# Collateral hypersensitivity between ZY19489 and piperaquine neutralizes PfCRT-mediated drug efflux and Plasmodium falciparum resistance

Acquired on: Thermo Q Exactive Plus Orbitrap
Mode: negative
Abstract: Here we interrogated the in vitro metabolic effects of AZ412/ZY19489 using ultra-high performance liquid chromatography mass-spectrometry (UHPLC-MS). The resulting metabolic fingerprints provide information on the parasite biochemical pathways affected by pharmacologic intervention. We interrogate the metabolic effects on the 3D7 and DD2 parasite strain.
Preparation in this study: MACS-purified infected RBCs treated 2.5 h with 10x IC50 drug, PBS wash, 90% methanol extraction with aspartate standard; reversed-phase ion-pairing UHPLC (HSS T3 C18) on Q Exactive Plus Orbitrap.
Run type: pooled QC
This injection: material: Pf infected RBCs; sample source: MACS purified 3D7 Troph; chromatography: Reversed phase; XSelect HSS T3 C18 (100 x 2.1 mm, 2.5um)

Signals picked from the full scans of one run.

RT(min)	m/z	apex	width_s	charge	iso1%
15.38	226.070	5.8e4	7	-	-
15.39	279.107	1.8e5	7	-	-
15.39	278.111	8.9e4	7	-	-
15.40	225.114	4.1e5	7	1	15
15.42	188.093	1.5e5	7	-	-
15.42	155.002	1.1e5	80	-	-
15.43	503.961	9.7e4	5	-	-
15.43	290.198	7.2e4	13	-	-
15.43	304.554	6.1e4	10	-	-
15.44	233.104	2.3e5	14	-	-
15.44	657.944	1.1e5	5	-	-
15.45	165.039	5.6e4	5	-	-
15.46	465.984	2.6e5	6	1	13
15.46	168.104	2.2e5	8	-	-
15.46	354.924	5.8e4	7	-	-
15.47	189.077	1.6e5	6	-	-
15.47	579.029	1.4e5	7	1	19
15.47	399.324	1.3e5	7	-	-
15.47	227.130	1.0e5	6	-	-
15.49	276.108	1.0e5	5	-	-
15.49	142.088	9.8e4	7	-	-
15.49	281.123	8.5e4	5	-	-
15.49	328.251	7.8e4	8	1	24
15.50	202.109	8.3e4	8	-	-
15.50	367.139	6.3e4	9	-	-
15.50	468.225	5.3e4	6	-	-
15.51	274.167	5.0e5	31	1	13
15.51	323.132	2.0e5	8	-	-
15.51	385.188	1.3e5	8	1	25
15.51	344.136	1.1e5	9	-	-
15.51	360.131	1.1e5	7	1	15
15.51	443.230	1.1e5	8	1	30
15.51	337.148	7.9e4	8	1	23
15.51	322.135	5.4e4	7	-	-
15.52	409.560	6.7e4	5	-	-
15.52	627.124	6.0e4	7	-	-
15.54	481.086	3.2e5	7	1	17
15.54	603.263	2.6e5	6	1	36
15.54	457.246	1.7e5	8	1	28
15.54	495.082	1.6e5	7	1	18
15.54	543.967	1.2e5	5	1	14
15.54	439.160	1.2e5	7	1	22
15.54	697.950	9.4e4	6	-	-
15.54	480.089	8.9e4	7	-	-
15.54	602.267	7.0e4	6	-	-
15.54	793.225	5.2e4	5	1	41
15.55	595.278	1.3e5	5	1	34
15.55	299.139	1.0e5	7	-	-
15.55	305.161	1.0e5	8	-	-
15.55	506.974	9.2e4	6	1	14
15.55	297.126	7.0e4	9	1	20
15.55	395.153	5.5e4	9	1	19
15.59	410.150	7.4e4	10	1	18
15.59	638.033	6.7e4	6	1	24
15.60	658.927	2.2e5	6	1	12
15.60	504.945	1.9e5	7	1	10
15.60	388.946	1.9e5	6	1	6
15.60	411.146	1.0e5	11	1	12
15.60	300.219	9.2e4	7	1	19
15.61	748.923	3.2e5	5	1	14
15.61	462.900	1.6e5	7	-	-
15.61	362.921	8.6e4	6	-	-
15.61	402.996	7.1e4	6	1	11
15.61	706.878	6.7e4	5	-	-
15.62	387.167	7.1e4	9	1	23
15.62	290.949	6.7e4	6	-	-
15.62	448.903	6.1e4	7	-	-
15.63	552.895	2.1e5	5	1	9
15.65	264.959	5.7e4	7	-	-
15.69	771.950	3.2e5	7	1	16
15.69	303.193	2.6e5	11	-	-
15.69	400.946	1.9e5	7	1	7
15.69	286.167	1.3e5	15	1	17
15.70	505.966	8.5e4	7	-	-
15.70	506.005	7.8e4	8	-	-
15.70	306.193	7.4e4	13	1	16
15.72	350.181	6.5e4	6	1	13
15.73	603.958	3.0e5	6	1	14
15.73	703.937	1.5e5	8	1	15
15.73	524.963	1.3e5	5	1	9
15.73	620.428	1.1e5	5	1	9
15.73	621.932	6.1e4	6	1	15
15.74	734.867	2.5e5	8	1	14
15.74	282.149	1.9e5	11	1	15
15.74	513.975	5.3e4	7	1	13
15.75	366.929	9.7e4	9	-	-
15.77	292.178	5.3e4	15	-	-
15.78	284.146	5.7e4	11	-	-
15.79	489.996	3.6e5	6	1	11
15.79	360.183	5.6e4	12	1	14
15.80	357.277	8.2e4	11	1	22
15.83	313.131	2.3e5	7	1	17
15.84	373.152	2.7e5	7	1	19
15.86	300.255	1.6e5	10	1	18
15.87	411.397	8.0e4	10	-	-
15.95	392.265	1.8e5	8	1	19
15.95	391.269	8.4e4	7	1	16
15.98	275.070	9.1e4	6	1	12
16.00	261.043	1.9e5	20	-	-
16.01	401.340	7.2e4	23	1	23
